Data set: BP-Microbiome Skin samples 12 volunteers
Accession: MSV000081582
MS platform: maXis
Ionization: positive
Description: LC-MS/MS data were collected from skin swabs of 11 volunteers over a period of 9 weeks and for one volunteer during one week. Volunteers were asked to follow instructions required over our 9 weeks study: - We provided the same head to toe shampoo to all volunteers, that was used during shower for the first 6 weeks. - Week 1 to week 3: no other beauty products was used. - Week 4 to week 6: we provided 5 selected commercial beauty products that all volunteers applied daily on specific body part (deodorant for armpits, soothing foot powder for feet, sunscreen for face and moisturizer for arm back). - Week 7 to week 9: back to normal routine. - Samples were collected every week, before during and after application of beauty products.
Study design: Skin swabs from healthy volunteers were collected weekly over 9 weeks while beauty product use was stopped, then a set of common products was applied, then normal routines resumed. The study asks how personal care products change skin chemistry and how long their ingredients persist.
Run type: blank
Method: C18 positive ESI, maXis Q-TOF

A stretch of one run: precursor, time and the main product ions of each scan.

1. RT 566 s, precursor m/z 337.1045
DOMINANT [>50%]: [337.103]
MAJOR [20-50%]: [85.069,135.006,138.116,319.275]
MINOR [5-20%]: [132.994,181.194,219.093,238.052,258.040,268.845,271.014,320.961,321.274,335.169,335.253]

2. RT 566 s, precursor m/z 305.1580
DOMINANT [>50%]: [305.158]
MAJOR [20-50%]: [80.946,90.977,107.071,113.062,165.972,169.049,202.078,263.891,281.899,300.870]
MINOR [5-20%]: [158.963,235.888,238.911,260.890,279.906,283.897,287.154]

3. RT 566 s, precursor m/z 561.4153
DOMINANT [>50%]: [226.951,559.375,559.518,561.412]
MAJOR [20-50%]: [135.119,142.084,181.127,191.063,217.085,252.860,266.851,287.909,297.867,319.897,357.119,395.048,396.840,409.260,488.385,499.729,501.161,517.808]

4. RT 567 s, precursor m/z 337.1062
DOMINANT [>50%]: [337.106]
MAJOR [20-50%]: [123.093,135.003,138.133,198.188]
MINOR [5-20%]: [97.937,141.095,226.087,248.761,265.165,303.188,308.903,319.250,319.282,321.271,335.300]
TRACE [<5%]: [310.936]

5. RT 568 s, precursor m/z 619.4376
DOMINANT [>50%]: [120.994,135.084,173.082,176.077,180.977,184.066,211.090,284.918,296.876,307.137,345.138,363.227,412.900,416.880,435.284,437.006,449.147,486.774,552.700,616.437,617.432,619.443]

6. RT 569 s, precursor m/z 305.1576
DOMINANT [>50%]: [305.159]
MAJOR [20-50%]: [113.062,242.851,244.182,253.908,260.941,261.928,282.891,303.195]
MINOR [5-20%]: [81.046]

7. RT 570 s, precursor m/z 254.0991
DOMINANT [>50%]: [172.099]
MAJOR [20-50%]: [87.047,185.022,192.895,200.163,239.142]
MINOR [5-20%]: [184.898,185.886]

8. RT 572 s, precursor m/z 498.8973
DOMINANT [>50%]: [158.965,226.952,362.931,465.390]
MAJOR [20-50%]: [90.975,159.969,173.152,191.902,216.926,226.921,227.959,232.896,234.890,293.110,294.135,296.106,296.861,338.105,363.079,384.751,451.363,461.325]

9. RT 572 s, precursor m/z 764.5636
DOMINANT [>50%]: [362.925,764.566]
MAJOR [20-50%]: [94.997,140.072,152.118,169.124,181.060,211.035,284.928,341.205,354.995,393.374,420.929,495.090,495.520,506.296,543.049,672.072,717.521,761.505,762.482,762.547]

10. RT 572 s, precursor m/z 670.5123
DOMINANT [>50%]: [173.195,185.136,233.178,252.124,263.081,284.807,311.232,311.297,333.185,396.879,443.301,451.366,514.867,535.394,539.464,624.846,633.518,666.981,667.486,667.935,668.487,670.503]

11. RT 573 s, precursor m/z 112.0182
DOMINANT [>50%]: [84.949,88.005,99.952,100.012,107.013,110.023]
MAJOR [20-50%]: [98.937,110.064]

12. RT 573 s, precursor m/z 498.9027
DOMINANT [>50%]: [109.101,125.058,158.966,226.950,294.956,346.792,366.854,430.705]
MAJOR [20-50%]: [85.102,173.153,190.909,221.098,240.903,260.951,286.174,294.943,295.870,296.996,362.943,386.817,404.764,496.397]

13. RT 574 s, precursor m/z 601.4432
DOMINANT [>50%]: [411.362]
MAJOR [20-50%]: [317.176,412.364,413.375,598.618,599.643,601.441]
MINOR [5-20%]: [157.121,226.954,233.112,264.929,268.093,394.104,396.907,411.418,412.405,412.451,468.195,477.728,531.785,549.382,599.416]

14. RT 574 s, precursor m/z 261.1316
DOMINANT [>50%]: [261.132]
MINOR [5-20%]: [90.975,137.109,203.130,237.221]
TRACE [<5%]: [149.129,163.947,237.193]

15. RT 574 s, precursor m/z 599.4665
DOMINANT [>50%]: [411.363]
MAJOR [20-50%]: [317.173,412.367]
MINOR [5-20%]: [95.088,125.064,158.963,195.105,203.054,215.141,226.950,277.182,295.184,296.198,297.200,301.149,318.186,343.125,393.340,411.431,561.465,565.441,599.467]

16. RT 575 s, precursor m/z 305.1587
DOMINANT [>50%]: [305.159]
MINOR [5-20%]: [90.975,113.058,158.971,172.100,191.171,217.082,219.178,240.876,260.886,262.904,283.892,287.117,298.918,303.140,303.261]
TRACE [<5%]: [169.973,194.129]

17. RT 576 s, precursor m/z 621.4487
DOMINANT [>50%]: [621.448]
MAJOR [20-50%]: [619.452]
MINOR [5-20%]: [131.089,135.008,151.007,175.031,180.988,216.924,249.197,296.924,296.986,305.891,315.916,331.960,342.889,371.994,417.238,420.888,433.403,512.268,602.484,604.487]

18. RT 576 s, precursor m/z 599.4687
DOMINANT [>50%]: [411.363]
MAJOR [20-50%]: [412.370]
MINOR [5-20%]: [152.115,184.917,217.123,226.951,285.072,296.192,296.330,317.168,318.178,324.791,390.305,413.373,445.275,506.576,509.424]
TRACE [<5%]: [101.059,200.955,293.127,414.262,549.466]

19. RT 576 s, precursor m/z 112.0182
DOMINANT [>50%]: [101.013,109.026]

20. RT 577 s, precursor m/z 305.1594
DOMINANT [>50%]: [305.156]
MAJOR [20-50%]: [90.975,230.895,257.918,287.211,303.140]
MINOR [5-20%]: [158.963,188.156,222.873,235.900,236.933,238.902,260.899,263.891]

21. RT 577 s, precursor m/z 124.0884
DOMINANT [>50%]: [124.088]
MINOR [5-20%]: [123.094,123.962,124.038]

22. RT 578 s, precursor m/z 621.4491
DOMINANT [>50%]: [619.457,621.449]
MAJOR [20-50%]: [420.852]
MINOR [5-20%]: [105.071,150.995,185.886,196.000,217.976,218.164,229.008,319.208,323.831,411.366,417.246,434.356,435.339,452.854,543.290,599.979,601.487,602.493,606.091]

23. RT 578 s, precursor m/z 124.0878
DOMINANT [>50%]: [124.088]
TRACE [<5%]: [117.578]

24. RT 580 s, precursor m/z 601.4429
DOMINANT [>50%]: [317.169,411.359,601.442]
MAJOR [20-50%]: [91.058,132.994,212.969,213.224,215.182,226.963,231.025,241.123,247.024,266.854,268.295,296.329,319.186,323.262,347.206,412.368,507.580,598.631,599.637]

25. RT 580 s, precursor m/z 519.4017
DOMINANT [>50%]: [519.399]
MAJOR [20-50%]: [107.970,216.923,217.935,253.959,256.961,263.168,264.167,268.963,284.817,346.877]
MINOR [5-20%]: [133.084,208.889,226.952,232.238,295.313,312.839,354.898,366.128,370.921,517.365,517.448]

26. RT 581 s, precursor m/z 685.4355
DOMINANT [>50%]: [165.133,173.101,210.888,310.228,410.858,590.854,620.066,665.297,665.461,685.437]
MAJOR [20-50%]: [137.095,177.099,185.139,206.139,225.045,234.117,242.901,256.949,261.118,289.906,563.370,619.427]

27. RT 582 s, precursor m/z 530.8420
DOMINANT [>50%]: [109.902,226.951]
MAJOR [20-50%]: [120.989,132.990,158.963,172.092,200.870,233.008,250.869,256.964,273.096,280.895,294.876,294.944,324.973,342.767,365.770,375.792,379.919,392.873,398.306,416.888]

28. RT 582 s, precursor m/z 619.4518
DOMINANT [>50%]: [147.123,197.006,211.090,226.960,395.372,601.484,617.375]
MAJOR [20-50%]: [151.146,198.992,214.005,215.923,216.924,229.001,259.152,269.233,298.966,306.298,425.862,440.843,489.036,617.425,617.485]

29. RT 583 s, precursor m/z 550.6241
DOMINANT [>50%]: [550.630]
MAJOR [20-50%]: [128.956,161.086,182.871,182.895,213.012,216.926,235.168,242.848,263.171,289.148,289.909,298.358,299.299,353.798,356.904,412.754,493.385,528.110,536.987,545.943,548.348]

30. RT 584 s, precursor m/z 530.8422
DOMINANT [>50%]: [226.952,283.260]
MAJOR [20-50%]: [90.975,95.047,111.070,132.985,171.136,202.909,216.924,222.905,262.063,270.972,274.014,328.916,329.237,335.085,339.950,363.174,390.787,427.316,475.762,515.544]
